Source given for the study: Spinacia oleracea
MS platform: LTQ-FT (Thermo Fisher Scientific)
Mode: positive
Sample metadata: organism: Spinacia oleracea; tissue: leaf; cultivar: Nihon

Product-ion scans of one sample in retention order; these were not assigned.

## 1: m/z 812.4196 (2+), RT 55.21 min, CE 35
1224.519 12
1167.488 15
1166.489 21
1165.490 14
1068.447 10
795.378 11
794.481 15
789.341 22
737.916 100
737.032 66
723.841 25
681.381 53
680.529 61
667.040 26

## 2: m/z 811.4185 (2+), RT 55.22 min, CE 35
1222.556 11
1166.456 9
1165.458 24
1164.538 12
1066.489 7
793.541 10
788.387 17
737.484 23
736.742 100
722.828 16
681.047 22
680.223 64
666.882 8
666.145 17

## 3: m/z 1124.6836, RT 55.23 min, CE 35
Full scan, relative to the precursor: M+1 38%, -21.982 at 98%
1106.586 28
1105.675 8
1096.590 5
1067.661 5
1066.574 100
1065.669 43
1038.598 6
995.533 8
994.520 3
864.496 4

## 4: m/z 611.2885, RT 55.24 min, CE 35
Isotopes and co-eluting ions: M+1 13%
579.217 9
578.229 27
450.289 19
449.220 100
448.268 47
437.195 13
399.216 17
398.217 98
397.258 45
369.211 10
366.241 13
236.090 9
196.142 8
195.048 16

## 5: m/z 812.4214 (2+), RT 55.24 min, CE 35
1167.448 16
1166.482 14
1165.467 16
795.085 14
789.420 26
737.874 100
736.995 55
723.998 17
723.029 12
681.431 55
680.803 28
680.178 28
667.451 15
666.614 19

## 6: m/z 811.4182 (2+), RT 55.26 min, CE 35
1221.413 11
1165.478 14
1164.425 20
1065.401 8
788.547 12
787.782 8
737.392 15
736.593 100
723.029 14
722.318 10
681.002 11
680.058 69
666.463 16
665.757 11

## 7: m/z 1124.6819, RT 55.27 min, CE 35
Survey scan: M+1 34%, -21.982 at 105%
1106.557 25
1105.553 18
1096.516 3
1067.578 6
1066.531 100
1065.508 80
1038.542 5
1037.530 4
995.528 9
994.569 6
863.432 4

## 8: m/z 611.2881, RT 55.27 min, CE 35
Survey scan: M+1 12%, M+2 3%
579.214 26
578.231 18
450.231 73
449.208 100
448.211 36
437.167 13
399.227 58
398.217 76
397.231 44
369.178 10
367.242 10
366.210 12
196.166 11
195.090 18

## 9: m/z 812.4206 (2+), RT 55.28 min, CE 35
1223.514 12
1166.419 22
1165.414 17
1067.413 8
794.125 10
789.465 10
788.773 17
737.581 100
736.788 40
723.186 19
680.971 63
680.236 35
666.960 22
666.082 8

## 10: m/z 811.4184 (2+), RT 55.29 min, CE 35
1222.474 14
1221.521 12
1165.489 24
1164.439 30
1065.357 12
793.035 10
788.465 18
787.761 10
736.936 100
736.264 69
722.665 27
680.435 60
679.833 56
666.108 38

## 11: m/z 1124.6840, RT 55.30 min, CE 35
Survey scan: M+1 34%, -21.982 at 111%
1106.597 27
1105.638 11
1096.651 4
1067.642 5
1066.542 100
1065.571 53
1038.548 6
1037.497 3
995.578 9
994.524 5
864.449 3

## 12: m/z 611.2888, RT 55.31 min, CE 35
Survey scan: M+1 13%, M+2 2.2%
579.307 7
578.251 30
450.255 18
449.198 100
448.288 53
437.104 14
399.287 16
398.209 94
397.210 40
369.232 10
366.194 13
236.172 7
196.208 8
195.071 17

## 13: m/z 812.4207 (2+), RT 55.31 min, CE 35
1223.482 10
1222.484 7
1166.421 19
1165.469 11
1067.325 8
788.975 20
738.386 9
737.464 100
736.630 30
723.456 17
681.544 18
680.860 42
680.156 27
666.685 18

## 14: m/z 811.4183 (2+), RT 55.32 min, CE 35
1222.469 11
1221.459 19
1165.436 20
1164.441 28
1066.374 9
1065.362 14
793.451 12
787.985 23
736.949 100
736.238 79
722.624 27
680.449 68
679.770 50
666.060 35

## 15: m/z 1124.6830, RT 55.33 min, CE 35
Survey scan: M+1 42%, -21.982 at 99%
1106.625 22
1105.720 12
1067.551 7
1066.544 100
1065.580 38
1038.600 7
995.579 8
994.539 4
864.510 4

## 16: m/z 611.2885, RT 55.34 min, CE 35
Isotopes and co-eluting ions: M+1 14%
578.217 30
450.230 17
449.181 100
448.174 42
437.143 11
436.212 7
399.281 12
398.272 87
397.234 36
369.244 9
366.224 13
236.158 8
196.110 7
195.154 16

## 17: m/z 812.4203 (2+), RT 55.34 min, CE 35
1224.484 11
1223.508 11
1167.445 17
1166.464 17
1165.472 14
794.568 15
789.299 22
737.885 100
737.012 50
723.745 19
681.396 52
680.506 50
667.048 25
666.180 12

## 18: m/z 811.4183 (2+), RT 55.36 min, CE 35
1222.540 10
1221.460 7
1166.475 7
1165.412 18
1164.382 12
1066.481 8
793.872 8
788.241 12
736.832 100
728.019 6
722.745 15
680.442 51
679.753 20
666.039 23

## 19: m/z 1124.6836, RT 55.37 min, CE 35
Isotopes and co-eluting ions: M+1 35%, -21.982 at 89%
1106.589 24
1105.661 12
1096.537 3
1067.574 7
1066.549 100
1065.479 41
1038.625 7
995.493 8
994.554 5
864.436 3

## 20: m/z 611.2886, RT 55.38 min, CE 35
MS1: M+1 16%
579.274 8
578.178 28
450.245 19
449.194 100
448.205 47
437.187 12
436.293 8
399.262 17
398.251 94
397.264 40
369.208 9
366.233 14
196.062 8
195.082 16

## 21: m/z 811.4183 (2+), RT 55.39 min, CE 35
1222.416 12
1221.502 13
1165.435 20
1164.485 24
1065.319 10
788.094 21
736.924 100
736.286 59
727.661 10
722.623 26
680.928 16
680.100 91
666.956 8
666.045 25

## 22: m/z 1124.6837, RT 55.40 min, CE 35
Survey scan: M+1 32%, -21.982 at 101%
1106.573 23
1105.505 4
1096.697 3
1067.594 10
1066.516 100
1065.469 25
1038.548 6
995.491 9
864.444 4

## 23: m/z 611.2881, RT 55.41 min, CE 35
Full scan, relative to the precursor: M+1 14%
578.128 28
450.195 16
449.180 100
448.226 41
437.190 12
399.211 12
398.240 89
397.262 39
369.196 9
366.281 12
365.219 6
236.197 7
196.121 7
195.090 16

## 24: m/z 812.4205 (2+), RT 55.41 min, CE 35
1223.454 17
1166.451 30
1165.470 20
794.488 13
789.005 33
737.930 57
737.315 100
736.708 43
723.188 29
681.518 32
680.844 67
680.153 43
667.019 28
666.240 15

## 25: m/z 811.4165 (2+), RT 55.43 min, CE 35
1222.425 11
1221.470 10
1165.503 20
1164.473 16
793.121 8
788.679 9
788.004 11
737.471 19
736.617 100
727.981 9
722.685 20
680.816 15
680.097 66
666.104 27

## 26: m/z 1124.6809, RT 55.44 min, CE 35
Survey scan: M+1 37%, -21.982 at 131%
1106.612 25
1105.680 7
1096.594 3
1067.520 8
1066.565 100
1065.589 31
1038.579 6
995.518 7
994.552 3
864.446 3

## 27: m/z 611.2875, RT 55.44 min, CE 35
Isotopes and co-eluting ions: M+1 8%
578.178 29
450.149 19
449.203 100
448.264 50
437.146 12
436.223 7
399.192 14
398.210 96
397.198 38
369.170 10
366.240 13
365.251 8
196.127 8
195.114 17

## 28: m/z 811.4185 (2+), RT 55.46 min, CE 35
1222.504 8
1221.494 10
1165.458 13
1164.490 20
1065.427 9
788.118 16
737.384 15
736.597 100
723.034 14
722.325 9
680.520 41
679.781 38
666.584 13
665.880 13

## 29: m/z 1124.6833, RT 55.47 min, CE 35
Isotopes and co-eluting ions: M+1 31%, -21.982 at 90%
1106.570 24
1105.740 6
1096.574 3
1067.520 7
1066.580 100
1065.560 24
1038.504 6
995.522 9
994.560 3

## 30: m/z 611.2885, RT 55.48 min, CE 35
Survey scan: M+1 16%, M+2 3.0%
578.160 25
450.194 16
449.196 100
448.210 44
437.147 11
399.227 12
398.200 78
397.182 40
369.181 9
366.236 13
365.253 8
236.165 8
196.150 8
195.049 13

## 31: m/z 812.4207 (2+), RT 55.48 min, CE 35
1224.463 11
1167.431 16
1166.461 14
1165.523 13
794.564 16
789.293 21
737.883 100
737.096 68
723.846 15
722.974 12
681.112 72
680.179 25
667.165 24
666.170 12

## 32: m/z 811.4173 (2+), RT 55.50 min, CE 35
1222.433 9
1221.428 9
1165.451 15
1164.479 19
1065.439 7
793.571 8
788.038 15
737.429 15
736.548 100
727.901 9
722.661 16
680.419 44
679.738 32
666.036 20

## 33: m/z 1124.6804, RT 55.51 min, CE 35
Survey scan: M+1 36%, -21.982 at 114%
1106.584 29
1105.536 19
1096.516 4
1067.556 6
1066.598 100
1065.689 89
1038.578 8
1037.584 4
995.580 9
994.510 6
864.426 4
863.412 3

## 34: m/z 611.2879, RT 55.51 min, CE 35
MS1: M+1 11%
579.344 6
578.201 29
450.244 17
449.159 100
448.157 43
437.170 11
399.284 14
398.200 87
397.200 40
369.211 8
366.231 15
236.216 7
196.149 7
195.132 16

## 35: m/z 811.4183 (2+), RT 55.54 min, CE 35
1222.549 9
1221.486 9
1165.493 17
1164.456 18
1065.400 8
788.570 13
787.858 7
737.367 17
736.561 100
722.566 17
681.021 12
680.058 70
666.568 15
665.854 13

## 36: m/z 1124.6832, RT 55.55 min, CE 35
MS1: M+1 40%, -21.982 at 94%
1106.564 24
1105.560 9
1096.567 4
1067.614 9
1066.562 100
1065.641 49
1038.624 7
1037.564 3
995.515 9
994.428 5
864.464 5

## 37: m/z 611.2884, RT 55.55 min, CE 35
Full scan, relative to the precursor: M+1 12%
579.329 8
578.231 26
450.169 20
449.190 100
448.157 42
437.149 12
399.269 14
398.264 87
397.230 36
369.162 9
366.209 13
365.243 7
196.172 8
195.130 19

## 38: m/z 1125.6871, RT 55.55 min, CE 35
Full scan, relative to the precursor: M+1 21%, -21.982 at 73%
1107.579 31
1106.666 4
1097.630 5
1068.689 6
1067.580 100
1066.728 33
1039.583 6
996.618 8
995.865 4
865.542 4

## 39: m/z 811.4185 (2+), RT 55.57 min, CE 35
1222.540 15
1221.476 16
1165.471 23
1164.373 25
1065.378 13
793.125 10
788.971 11
788.056 20
736.963 100
736.213 65
722.595 25
680.464 58
679.750 54
666.102 34

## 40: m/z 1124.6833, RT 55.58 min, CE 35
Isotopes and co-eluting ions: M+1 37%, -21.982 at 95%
1106.587 26
1105.596 21
1096.575 3
1067.600 6
1066.564 100
1065.615 88
1038.597 6
1037.584 5
995.584 9
994.541 8
864.513 4
863.442 3

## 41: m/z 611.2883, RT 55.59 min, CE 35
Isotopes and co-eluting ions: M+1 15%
578.220 33
450.164 15
449.186 100
448.205 44
437.138 12
399.273 14
398.227 89
397.194 41
369.170 10
366.189 13
365.228 6
236.221 8
196.133 8
195.139 16

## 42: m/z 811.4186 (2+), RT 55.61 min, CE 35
1222.487 13
1165.448 20
1164.440 13
1066.416 9
1065.483 7
794.122 8
788.273 17
737.458 22
736.726 100
727.924 10
722.746 17
680.483 54
679.839 32
666.122 21

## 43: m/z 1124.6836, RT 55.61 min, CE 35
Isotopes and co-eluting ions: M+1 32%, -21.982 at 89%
1106.557 31
1096.636 3
1067.584 11
1066.579 100
1065.795 19
1038.665 4
995.571 8
864.447 4

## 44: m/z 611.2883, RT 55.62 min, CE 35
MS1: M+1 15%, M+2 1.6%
579.289 8
578.259 23
450.162 19
449.142 100
448.155 44
437.191 12
436.304 8
399.233 14
398.214 82
397.186 37
369.282 9
366.148 13
236.196 8
195.071 15

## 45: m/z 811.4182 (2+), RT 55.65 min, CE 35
1222.507 10
1221.466 9
1165.440 16
1164.433 20
1066.402 7
1065.423 9
793.514 9
788.119 16
737.460 14
736.532 100
722.659 19
680.934 11
680.059 68
666.064 23

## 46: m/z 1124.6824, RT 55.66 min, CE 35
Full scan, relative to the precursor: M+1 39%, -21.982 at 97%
1106.542 26
1105.582 12
1067.599 6
1066.540 100
1065.536 54
1038.587 6
995.498 9
994.531 5
864.488 4

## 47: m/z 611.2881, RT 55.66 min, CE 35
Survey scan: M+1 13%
579.245 6
578.251 28
450.277 16
449.190 100
448.139 42
437.200 12
399.339 13
398.260 88
397.251 38
369.235 7
366.190 13
236.172 8
196.193 8
195.141 15

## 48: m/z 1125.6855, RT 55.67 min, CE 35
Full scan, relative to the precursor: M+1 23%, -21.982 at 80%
1107.577 26
1106.683 12
1097.550 4
1068.639 7
1067.526 100
1066.480 55
1039.613 5
1038.672 3
996.603 9
995.527 4
950.517 3
865.452 4

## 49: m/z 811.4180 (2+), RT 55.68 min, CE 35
1222.512 9
1221.495 10
1165.435 14
1164.485 21
1065.409 10
793.052 8
788.048 15
737.391 21
736.545 100
727.577 7
722.574 17
680.888 12
680.009 64
666.115 20

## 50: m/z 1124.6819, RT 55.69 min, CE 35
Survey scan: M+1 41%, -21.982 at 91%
1106.604 25
1105.585 6
1096.615 3
1067.678 7
1066.577 100
1065.555 34
1038.529 5
995.521 9
994.473 4
864.412 4

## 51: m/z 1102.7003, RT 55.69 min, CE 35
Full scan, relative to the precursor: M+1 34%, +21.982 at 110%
1084.587 41
1083.507 13
1044.373 19
1043.480 12
892.385 13
666.238 89
665.232 100
648.284 25
647.189 27
608.197 12
607.247 11
486.292 14
485.318 24
339.195 10

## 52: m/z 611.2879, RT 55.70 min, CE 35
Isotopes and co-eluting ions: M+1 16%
579.329 8
578.166 30
450.132 23
449.161 100
448.211 45
437.145 15
399.214 17
398.181 84
397.200 38
369.156 9
366.238 13
236.153 7
196.087 8
195.081 15

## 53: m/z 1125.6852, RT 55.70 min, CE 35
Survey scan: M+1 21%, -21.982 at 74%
1107.539 28
1106.478 5
1068.677 7
1067.528 100
1066.502 29
1039.563 6
996.472 6
995.437 4
865.367 4

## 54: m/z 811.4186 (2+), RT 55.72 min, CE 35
1222.448 9
1221.340 9
1165.478 16
1164.469 16
1065.279 8
793.109 8
788.074 13
737.485 20
736.640 100
722.614 16
680.402 51
679.694 27
666.508 13
665.824 9

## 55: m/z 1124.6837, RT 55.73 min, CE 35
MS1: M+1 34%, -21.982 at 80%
1106.525 26
1105.517 21
1096.550 3
1095.645 3
1067.626 6
1066.547 100
1065.515 84
1038.567 6
1037.572 5
995.508 9
994.458 8
863.458 4

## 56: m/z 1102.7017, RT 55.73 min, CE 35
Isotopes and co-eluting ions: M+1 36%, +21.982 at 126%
1084.489 32
1044.387 28
989.253 9
893.311 7
892.176 11
666.215 100
665.206 78
648.323 31
647.226 21
608.285 15
607.351 7
486.323 25
485.247 15
339.222 8

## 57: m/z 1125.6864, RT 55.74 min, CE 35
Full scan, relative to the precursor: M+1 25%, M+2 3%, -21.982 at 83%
1107.599 30
1097.663 3
1068.650 8
1067.554 100
1066.688 19
1039.498 5
996.524 7
995.530 3
865.449 3

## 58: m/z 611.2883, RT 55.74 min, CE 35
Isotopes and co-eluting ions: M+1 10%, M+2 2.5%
579.266 8
578.238 22
450.210 18
449.207 100
448.190 39
437.204 9
436.194 7
399.269 13
398.214 73
397.254 35
369.230 9
366.210 13
196.088 8
195.017 13

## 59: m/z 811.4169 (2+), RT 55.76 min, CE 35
1222.447 8
1221.437 9
1165.491 15
1164.471 21
1065.430 10
793.196 7
788.120 17
737.444 18
736.550 100
722.565 18
680.938 12
680.077 69
666.494 14
665.810 11

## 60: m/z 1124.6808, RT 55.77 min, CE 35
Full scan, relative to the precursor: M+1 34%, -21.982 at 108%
1106.597 26
1105.555 7
1067.541 6
1066.545 100
1065.586 34
1038.543 6
995.575 8
994.628 4

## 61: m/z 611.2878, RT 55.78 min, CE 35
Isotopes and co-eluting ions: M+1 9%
579.224 9
578.206 27
450.308 21
449.227 100
448.179 46
437.207 13
399.349 13
398.261 86
397.245 37
369.234 9
366.233 13
365.231 7
236.172 9
195.174 15

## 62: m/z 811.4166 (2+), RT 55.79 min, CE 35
1222.478 7
1221.434 8
1165.462 15
1164.480 18
1065.394 8
793.584 8
788.109 14
737.446 17
736.552 100
728.045 7
722.963 14
680.463 42
679.725 29
666.075 20

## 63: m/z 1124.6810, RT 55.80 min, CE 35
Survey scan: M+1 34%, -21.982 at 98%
1106.575 25
1105.651 3
1096.498 3
1067.539 7
1066.536 100
1065.645 18
1038.533 5
995.598 8
864.467 3

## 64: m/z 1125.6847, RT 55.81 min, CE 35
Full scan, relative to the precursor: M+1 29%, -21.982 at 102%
1107.609 29
1106.842 3
1097.691 3
1068.648 6
1067.597 100
1066.804 21
1039.726 6
996.620 6

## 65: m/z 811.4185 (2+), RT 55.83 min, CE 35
1222.443 8
1221.427 10
1165.446 12
1164.469 18
1066.396 7
1065.380 9
788.546 12
787.697 6
737.415 16
736.574 100
722.616 15
680.480 42
679.798 34
666.075 22

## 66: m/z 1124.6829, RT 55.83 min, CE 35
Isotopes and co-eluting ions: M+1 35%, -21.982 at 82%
1106.565 26
1105.576 15
1096.642 4
1067.617 7
1066.559 100
1065.544 67
1038.498 6
1037.499 3
995.545 8
994.551 6
864.421 3
863.439 3

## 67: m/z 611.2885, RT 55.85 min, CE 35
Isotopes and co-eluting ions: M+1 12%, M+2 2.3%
578.241 25
450.212 19
449.215 100
448.201 40
437.140 12
399.294 13
398.223 80
397.258 42
369.143 8
366.220 13
365.282 7
236.153 8
196.172 7
195.091 15

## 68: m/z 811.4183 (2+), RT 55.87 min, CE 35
1222.513 12
1165.474 25
1164.421 12
1066.419 8
1065.394 8
788.207 14
737.476 29
736.728 100
727.693 9
723.090 18
722.486 8
680.865 24
680.122 55
666.462 18

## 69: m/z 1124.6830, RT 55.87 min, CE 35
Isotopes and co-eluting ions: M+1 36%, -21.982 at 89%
1106.543 25
1105.547 13
1067.564 6
1066.559 100
1065.480 63
1038.547 6
1037.535 4
995.498 8
994.497 7

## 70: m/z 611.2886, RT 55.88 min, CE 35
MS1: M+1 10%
578.260 24
450.137 14
449.154 100
448.135 40
437.175 12
436.294 7
399.207 15
398.180 83
397.161 37
369.254 8
366.179 12
236.168 8
196.182 7
195.037 15

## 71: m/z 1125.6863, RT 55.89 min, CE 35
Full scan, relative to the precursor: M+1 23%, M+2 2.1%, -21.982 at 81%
1107.589 28
1106.549 12
1097.659 3
1068.647 6
1067.564 100
1066.591 50
1065.672 5
1039.560 5
996.563 7
995.638 5
865.542 4
864.507 3

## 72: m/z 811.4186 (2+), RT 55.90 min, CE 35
1222.497 10
1221.501 10
1165.447 20
1164.390 21
788.078 18
736.949 100
736.247 53
727.595 10
723.055 21
722.323 11
680.949 21
680.052 90
666.423 20
665.783 14

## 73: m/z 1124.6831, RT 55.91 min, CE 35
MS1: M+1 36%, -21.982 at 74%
1106.546 32
1105.500 4
1096.512 4
1067.656 9
1066.554 100
1065.716 31
1038.641 7
995.508 9
994.465 3
864.539 3

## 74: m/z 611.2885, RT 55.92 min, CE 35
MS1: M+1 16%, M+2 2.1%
579.220 8
578.232 26
450.202 20
449.167 100
448.147 42
437.137 13
399.289 12
398.253 87
397.213 36
369.304 8
366.217 13
236.169 8
196.139 8
195.149 15

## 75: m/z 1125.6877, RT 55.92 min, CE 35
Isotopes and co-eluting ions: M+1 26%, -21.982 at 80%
1107.581 26
1106.715 7
1097.670 4
1068.630 7
1067.554 100
1066.588 34
1039.567 6
996.581 7
995.725 5

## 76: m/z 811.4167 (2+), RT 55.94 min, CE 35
1222.520 12
1166.465 8
1165.452 24
1164.456 13
1066.457 7
793.933 8
788.532 18
737.581 26
736.721 100
728.007 8
722.921 21
680.991 19
680.178 75
666.150 25

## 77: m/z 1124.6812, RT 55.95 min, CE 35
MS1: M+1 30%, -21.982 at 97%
1106.577 25
1105.760 5
1096.598 3
1067.521 6
1066.545 100
1065.591 23
1038.569 5
995.500 9
864.424 3

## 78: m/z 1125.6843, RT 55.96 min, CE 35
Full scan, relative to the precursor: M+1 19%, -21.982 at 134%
1107.590 29
1106.682 5
1068.662 7
1067.622 100
1066.840 36
1066.042 7
1039.588 7
996.593 8
995.582 3
865.509 3

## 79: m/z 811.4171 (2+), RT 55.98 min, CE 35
1222.512 12
1221.550 9
1165.477 22
1164.583 18
1066.418 7
1065.509 9
788.436 20
737.444 35
736.625 100
722.736 27
680.903 27
680.120 79
666.473 30
665.781 9

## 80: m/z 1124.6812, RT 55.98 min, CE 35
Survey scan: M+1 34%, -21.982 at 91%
1106.584 30
1105.563 13
1096.556 4
1067.516 6
1066.583 100
1065.728 77
1038.574 7
995.503 10
994.555 6
864.386 4

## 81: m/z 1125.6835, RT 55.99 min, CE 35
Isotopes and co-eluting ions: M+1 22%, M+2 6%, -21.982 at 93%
1107.563 29
1106.578 13
1097.597 4
1068.594 7
1067.612 100
1066.727 70
1066.002 9
1039.457 7
1038.433 3
996.500 9
995.562 8
864.424 3

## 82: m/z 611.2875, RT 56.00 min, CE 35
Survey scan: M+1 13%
578.265 28
450.193 19
449.214 100
448.182 46
437.160 12
436.187 8
399.350 13
398.218 85
397.190 40
369.205 9
366.239 16
236.170 7
196.108 7
195.125 17

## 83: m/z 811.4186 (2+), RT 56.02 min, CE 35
1222.453 12
1221.466 13
1165.468 14
1164.453 18
1065.413 10
793.119 8
788.500 11
737.365 24
736.582 100
723.002 15
722.308 9
680.924 14
680.041 70
666.066 26

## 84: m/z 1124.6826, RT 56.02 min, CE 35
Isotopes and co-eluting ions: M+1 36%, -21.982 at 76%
1106.625 22
1096.578 3
1067.533 11
1066.459 100
1038.545 5
995.537 8
864.452 4

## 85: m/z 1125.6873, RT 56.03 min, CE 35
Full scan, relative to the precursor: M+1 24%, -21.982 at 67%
1107.540 31
1068.577 8
1067.603 100
1066.748 22
1039.568 7
996.510 9
865.479 3

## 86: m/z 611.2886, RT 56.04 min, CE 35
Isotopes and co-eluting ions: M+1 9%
578.227 28
450.200 15
449.186 100
448.187 43
437.150 12
399.161 13
398.180 86
397.205 37
369.204 9
366.200 12
365.194 6
236.137 7
196.200 7
195.115 13

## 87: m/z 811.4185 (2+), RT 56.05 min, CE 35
1222.530 8
1221.447 7
1165.443 16
1164.434 18
1066.367 7
1065.311 8
793.175 7
788.580 15
737.418 25
736.579 100
722.695 19
680.966 16
680.094 59
666.139 24

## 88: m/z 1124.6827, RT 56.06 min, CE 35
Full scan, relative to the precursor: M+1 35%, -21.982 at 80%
1106.550 26
1105.507 26
1096.497 3
1095.493 3
1067.604 5
1066.525 99
1065.532 100
1038.545 7
1037.586 6
995.542 8
994.505 9
864.417 3
863.406 4

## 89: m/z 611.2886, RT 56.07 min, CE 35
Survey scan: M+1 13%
579.285 7
578.265 29
450.220 18
449.157 100
448.173 42
437.165 12
436.181 7
399.221 13
398.229 80
397.223 39
369.121 10
366.170 14
236.206 6
195.060 14

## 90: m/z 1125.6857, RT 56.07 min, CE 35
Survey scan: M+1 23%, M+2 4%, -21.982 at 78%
1107.519 32
1068.576 7
1067.579 100
1066.835 21
1065.995 4
1039.550 6
996.534 9
995.548 4

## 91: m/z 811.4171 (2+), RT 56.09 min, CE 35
1222.468 8
1221.402 9
1165.477 14
1164.438 19
1065.335 8
792.949 6
788.095 15
737.427 14
736.549 100
722.604 16
680.955 10
680.055 59
667.000 5
666.097 24
